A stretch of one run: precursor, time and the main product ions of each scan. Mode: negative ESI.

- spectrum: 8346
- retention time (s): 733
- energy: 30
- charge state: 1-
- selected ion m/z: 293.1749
n,MZ,rel_int %
1,293.1759,39
2,249.1850,21
3,236.1307,4
4,236.1044,99
5,221.1783,2
6,221.1537,100
7,220.1461,41
8,193.1584,59
9,192.1143,10
10,145.1036,2
11,136.0880,8
12,99.0734,2
13,71.0123,3
END

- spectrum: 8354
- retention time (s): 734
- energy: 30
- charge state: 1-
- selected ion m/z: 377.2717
n,MZ,rel_int %
1,275.4541,56
2,201.4582,100
3,166.3199,62
4,119.5507,55
5,102.9353,48
6,94.6003,51
7,89.6573,65
8,80.2987,55
END

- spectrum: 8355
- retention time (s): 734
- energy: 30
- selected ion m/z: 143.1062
n,MZ,rel_int %
1,143.1062,100
2,83.1532,5
3,81.2292,4
4,77.6995,5
END

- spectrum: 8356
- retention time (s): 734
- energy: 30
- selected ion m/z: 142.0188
n,MZ,rel_int %
1,105.3413,100
2,81.5413,88
END

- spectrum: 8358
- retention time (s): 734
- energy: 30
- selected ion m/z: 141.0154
n,MZ,rel_int %
1,133.5353,100
2,130.8332,93
3,122.3077,93
END

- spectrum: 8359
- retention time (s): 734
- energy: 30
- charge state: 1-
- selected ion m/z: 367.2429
n,MZ,rel_int %
1,261.3157,58
2,217.0010,62
3,202.9865,100
4,201.7884,85
5,201.7688,60
6,109.0689,56
7,93.9002,58
END

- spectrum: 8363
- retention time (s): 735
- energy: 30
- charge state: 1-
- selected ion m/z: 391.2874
n,MZ,rel_int %
1,331.2653,100
2,260.3347,17
3,200.0125,57
4,141.4232,19
END

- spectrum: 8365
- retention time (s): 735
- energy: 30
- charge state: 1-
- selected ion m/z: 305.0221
n,MZ,rel_int %
1,141.0505,3
2,141.0154,100
3,99.0051,1
END

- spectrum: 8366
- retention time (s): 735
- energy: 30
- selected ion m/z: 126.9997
n,MZ,rel_int %
1,90.3452,100
2,82.5059,78
3,79.5218,80
END

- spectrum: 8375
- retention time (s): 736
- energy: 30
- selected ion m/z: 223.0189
n,MZ,rel_int %
1,201.2225,1
2,141.0514,2
3,141.0155,100
4,99.0052,2
END

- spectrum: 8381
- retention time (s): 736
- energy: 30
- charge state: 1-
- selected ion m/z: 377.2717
n,MZ,rel_int %
1,315.1122,92
2,313.5579,100
END

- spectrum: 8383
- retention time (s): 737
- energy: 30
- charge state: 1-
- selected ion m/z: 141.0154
n,MZ,rel_int %
1,129.9395,100
2,112.7084,96
END

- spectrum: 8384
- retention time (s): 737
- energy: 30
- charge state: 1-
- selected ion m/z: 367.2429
n,MZ,rel_int %
1,256.6746,45
2,216.9998,57
3,202.9867,100
4,201.4585,54
5,121.2337,59
6,98.6018,43
7,71.3099,51
END

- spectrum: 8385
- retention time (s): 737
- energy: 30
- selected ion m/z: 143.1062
n,MZ,rel_int %
1,143.1062,100
2,102.9914,5
3,79.9021,5
END

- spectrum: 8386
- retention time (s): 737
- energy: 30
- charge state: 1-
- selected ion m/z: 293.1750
n,MZ,rel_int %
1,293.1770,35
2,249.1851,19
3,237.7516,2
4,236.1044,100
5,236.0776,3
6,221.1536,91
7,220.1457,36
8,204.9389,2
9,203.0672,3
10,193.1584,57
11,192.1143,9
12,171.0017,2
13,136.0884,7
14,129.0546,2
15,126.8804,2
16,96.9586,3
17,92.9268,2
18,71.0124,3
END

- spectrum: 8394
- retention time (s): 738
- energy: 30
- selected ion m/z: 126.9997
n,MZ,rel_int %
1,120.0390,93
2,79.0676,83
3,74.5713,100
4,74.1469,80
END

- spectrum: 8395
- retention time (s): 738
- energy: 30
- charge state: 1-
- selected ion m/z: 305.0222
n,MZ,rel_int %
1,290.7186,1
2,211.9284,1
3,141.0519,2
4,141.0154,100
5,140.9814,1
END

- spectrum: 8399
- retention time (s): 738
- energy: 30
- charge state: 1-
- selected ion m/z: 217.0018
n,MZ,rel_int %
1,217.0019,88
2,197.0851,1
3,196.9939,4
4,174.9911,100
5,156.9425,5
6,135.0437,2
7,132.9804,4
8,116.9384,6
9,115.9190,1
10,112.0721,1
END

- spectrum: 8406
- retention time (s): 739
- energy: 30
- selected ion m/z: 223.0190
n,MZ,rel_int %
1,203.0665,1
2,141.0521,1
3,141.0155,100
4,99.0050,3
END

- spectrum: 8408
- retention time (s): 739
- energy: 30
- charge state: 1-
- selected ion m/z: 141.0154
n,MZ,rel_int %
1,137.0291,97
2,134.1570,96
3,132.7108,94
4,85.6005,100
5,82.9986,89
END

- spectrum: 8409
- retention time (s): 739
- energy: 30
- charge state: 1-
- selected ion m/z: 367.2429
n,MZ,rel_int %
1,274.3290,29
2,217.0023,33
3,202.9849,100
4,198.0357,72
5,198.0145,60
6,172.8594,28
7,171.9625,31
END

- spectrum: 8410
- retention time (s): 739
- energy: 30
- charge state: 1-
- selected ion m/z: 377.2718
n,MZ,rel_int %
1,201.2270,100
2,113.7057,61
3,107.0417,61
4,101.3427,51
END

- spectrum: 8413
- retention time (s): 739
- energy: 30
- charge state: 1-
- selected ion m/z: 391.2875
n,MZ,rel_int %
1,331.2663,100
2,200.0146,28
3,125.7979,19
4,114.2434,16
5,102.9231,19
6,100.3800,19
7,95.6655,19
8,71.5017,17
END

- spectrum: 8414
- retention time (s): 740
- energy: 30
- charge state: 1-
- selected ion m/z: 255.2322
n,MZ,rel_int %
1,255.2320,100
2,255.1678,1
END

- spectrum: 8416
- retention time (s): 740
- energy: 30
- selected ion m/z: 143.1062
n,MZ,rel_int %
1,143.1062,100
2,99.1008,4
3,77.5951,5
END

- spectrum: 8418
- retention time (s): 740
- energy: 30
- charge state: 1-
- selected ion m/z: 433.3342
n,MZ,rel_int %
1,391.0107,18
2,373.3143,80
3,331.2657,100
4,202.2600,30
5,118.9680,28
6,104.9523,19
7,93.9644,19
END

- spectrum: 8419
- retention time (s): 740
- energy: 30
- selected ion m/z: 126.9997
n,MZ,rel_int %
1,123.8354,96
2,100.9146,87
3,75.2098,100
END

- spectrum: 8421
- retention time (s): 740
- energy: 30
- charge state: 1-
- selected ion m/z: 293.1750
n,MZ,rel_int %
1,293.1769,33
2,278.1912,2
3,249.1845,20
4,236.1044,100
5,221.1535,99
6,220.1458,40
7,193.1582,52
8,192.1153,14
9,136.0877,10
10,96.9588,3
11,71.0122,4
END

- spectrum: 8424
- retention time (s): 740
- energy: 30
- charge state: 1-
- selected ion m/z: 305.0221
n,MZ,rel_int %
1,211.9286,3
2,141.0518,1
3,141.0154,100
END

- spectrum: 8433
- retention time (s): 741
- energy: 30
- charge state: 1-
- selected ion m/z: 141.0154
n,MZ,rel_int %
1,115.7729,87
2,113.3507,100
3,95.3998,83
4,87.6174,88
END

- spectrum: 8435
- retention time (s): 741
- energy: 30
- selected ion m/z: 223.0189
n,MZ,rel_int %
1,141.0503,1
2,141.0154,100
3,99.0050,1
END

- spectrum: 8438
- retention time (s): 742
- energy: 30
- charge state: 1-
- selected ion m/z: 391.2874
n,MZ,rel_int %
1,331.2652,100
2,304.1870,16
3,198.1438,54
END

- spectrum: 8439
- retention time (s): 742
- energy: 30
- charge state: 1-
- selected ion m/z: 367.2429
n,MZ,rel_int %
1,247.8308,27
2,217.0014,24
3,202.9864,35
4,198.0325,100
5,198.0137,25
6,149.9046,21
END

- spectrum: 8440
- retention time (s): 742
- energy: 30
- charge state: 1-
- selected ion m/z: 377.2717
n,MZ,rel_int %
1,217.7111,85
2,188.8461,96
3,147.7122,91
4,139.7183,91
5,128.4065,100
6,90.6548,94
7,75.3727,85
END

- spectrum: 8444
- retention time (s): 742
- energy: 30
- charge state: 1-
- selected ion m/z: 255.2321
n,MZ,rel_int %
1,255.2320,100
2,173.1165,1
END

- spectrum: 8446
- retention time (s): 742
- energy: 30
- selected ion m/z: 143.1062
n,MZ,rel_int %
1,143.1061,100
2,81.0016,4
END

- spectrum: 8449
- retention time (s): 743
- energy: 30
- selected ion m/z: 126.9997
n,MZ,rel_int %
1,83.3097,100
2,70.9847,99
END

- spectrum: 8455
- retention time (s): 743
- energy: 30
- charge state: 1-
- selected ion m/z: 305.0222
n,MZ,rel_int %
1,211.9286,3
2,141.0514,3
3,141.0154,100
END

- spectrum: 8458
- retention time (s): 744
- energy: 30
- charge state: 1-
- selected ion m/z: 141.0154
n,MZ,rel_int %
1,136.0789,90
2,129.8725,93
3,124.8350,92
4,74.6299,100
END

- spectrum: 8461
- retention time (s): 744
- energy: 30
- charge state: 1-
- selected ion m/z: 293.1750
n,MZ,rel_int %
1,293.1761,42
2,249.1858,21
3,236.1042,97
4,221.1537,100
5,220.1461,33
6,193.1586,52
7,192.1148,10
8,136.0878,8
9,96.9589,2
10,71.0122,8
END

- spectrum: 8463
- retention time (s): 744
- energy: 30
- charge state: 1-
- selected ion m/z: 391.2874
n,MZ,rel_int %
1,331.2664,100
2,304.2115,20
3,197.2399,84
4,165.8797,13
5,159.0369,14
6,113.8426,16
END

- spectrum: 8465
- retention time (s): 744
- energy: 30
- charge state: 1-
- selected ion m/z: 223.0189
n,MZ,rel_int %
1,141.0154,100
2,99.0049,4
END

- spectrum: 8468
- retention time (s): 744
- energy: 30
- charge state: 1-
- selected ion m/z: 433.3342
n,MZ,rel_int %
1,408.1872,21
2,373.3122,51
3,331.2661,100
4,198.1422,55
5,196.8397,23
6,118.9677,54
END

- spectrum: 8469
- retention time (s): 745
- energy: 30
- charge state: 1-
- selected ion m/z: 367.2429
n,MZ,rel_int %
1,331.7826,41
2,202.9866,69
3,201.2331,100
END

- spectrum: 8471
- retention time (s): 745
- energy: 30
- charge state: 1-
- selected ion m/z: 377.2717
n,MZ,rel_int %
1,362.1283,86
2,348.9854,93
3,325.6723,85
4,325.2340,87
5,318.1806,82
6,317.6742,75
7,281.1805,77
8,260.1809,80
9,258.1474,84
10,221.2820,81
11,203.0774,100
12,189.1029,83
13,187.1167,91
14,148.1368,79
15,126.1241,80
16,124.0226,89
17,97.0257,80
18,93.1235,81
END

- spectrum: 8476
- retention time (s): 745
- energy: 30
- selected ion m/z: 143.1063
n,MZ,rel_int %
1,143.1062,100
2,128.3307,4
END

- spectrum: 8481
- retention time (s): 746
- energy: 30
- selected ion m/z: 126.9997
n,MZ,rel_int %
1,111.9340,100
2,90.0510,89
3,82.1140,100
END

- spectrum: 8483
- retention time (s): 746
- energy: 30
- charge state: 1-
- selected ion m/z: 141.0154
n,MZ,rel_int %
1,135.9230,85
2,132.9229,85
3,115.9635,98
4,107.0441,82
5,104.0146,100
6,101.8639,89
7,91.0205,94
8,76.9664,81
9,74.9885,90
10,71.0329,85
END

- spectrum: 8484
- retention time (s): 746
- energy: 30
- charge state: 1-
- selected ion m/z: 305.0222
n,MZ,rel_int %
1,211.9286,3
2,141.0523,2
3,141.0154,100
END

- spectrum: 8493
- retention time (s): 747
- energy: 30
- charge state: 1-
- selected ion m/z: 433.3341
n,MZ,rel_int %
1,373.3148,100
2,331.2663,75
3,324.3153,22
4,306.6664,21
5,200.8710,24
6,146.1099,19
7,118.9685,27
END

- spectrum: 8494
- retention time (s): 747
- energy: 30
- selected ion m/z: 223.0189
n,MZ,rel_int %
1,141.0513,2
2,141.0154,100
3,99.0044,3
END

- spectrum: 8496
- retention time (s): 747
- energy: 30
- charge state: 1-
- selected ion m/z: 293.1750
n,MZ,rel_int %
1,293.1768,36
2,284.7029,2
3,256.7507,1
4,249.1850,22
5,236.1045,93
6,233.1905,2
7,221.1537,100
8,220.1460,39
9,203.0632,2
10,193.1584,54
11,192.1146,16
12,136.0881,8
13,96.9587,1
14,94.9236,3
15,92.9266,2
16,71.0123,6
END

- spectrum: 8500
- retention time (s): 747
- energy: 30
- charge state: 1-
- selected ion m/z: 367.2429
n,MZ,rel_int %
1,339.6269,58
2,202.9866,100
3,201.2383,92
4,182.6101,63
5,108.4275,61
6,91.8295,57
7,71.2136,59
8,70.6059,50
END

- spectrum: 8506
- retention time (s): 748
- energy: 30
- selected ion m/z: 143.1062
n,MZ,rel_int %
1,143.1064,100
2,92.9149,5
3,84.8760,5
END

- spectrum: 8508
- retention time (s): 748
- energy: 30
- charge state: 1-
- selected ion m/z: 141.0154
n,MZ,rel_int %
1,122.0164,90
2,109.7053,100
3,107.8440,88
END

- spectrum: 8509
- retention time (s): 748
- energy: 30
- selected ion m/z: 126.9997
n,MZ,rel_int %
1,98.3038,86
2,90.8407,100
END

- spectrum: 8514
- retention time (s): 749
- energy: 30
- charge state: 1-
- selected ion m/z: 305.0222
n,MZ,rel_int %
1,211.9286,3
2,141.0511,2
3,141.0154,100
4,99.0050,2
END

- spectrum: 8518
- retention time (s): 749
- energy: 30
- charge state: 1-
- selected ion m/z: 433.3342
n,MZ,rel_int %
1,425.9418,14
2,388.0576,14
3,373.3144,35
4,331.2659,50
5,304.1981,17
6,197.2422,100
7,118.9678,24
8,104.9522,15
END

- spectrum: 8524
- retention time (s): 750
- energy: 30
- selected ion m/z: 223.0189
n,MZ,rel_int %
1,141.0512,1
2,141.0154,100
3,99.0052,3
END

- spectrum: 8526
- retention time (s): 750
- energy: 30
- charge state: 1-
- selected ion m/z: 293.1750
n,MZ,rel_int %
1,293.1768,42
2,249.1841,20
3,237.1139,2
4,236.1306,4
5,236.1044,100
6,221.1536,94
7,220.1459,36
8,193.1586,54
9,192.1138,13
10,136.0876,4
11,127.0015,2
12,94.9233,2
13,92.9265,2
14,71.0124,4
END

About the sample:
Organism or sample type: Homo sapiens
Acquired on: Thermo Q Exactive Plus Orbitrap
This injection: material: jejunum lumen supernatant; time: time point 13; method: CSH, negative mode; factor: Time point 13
Data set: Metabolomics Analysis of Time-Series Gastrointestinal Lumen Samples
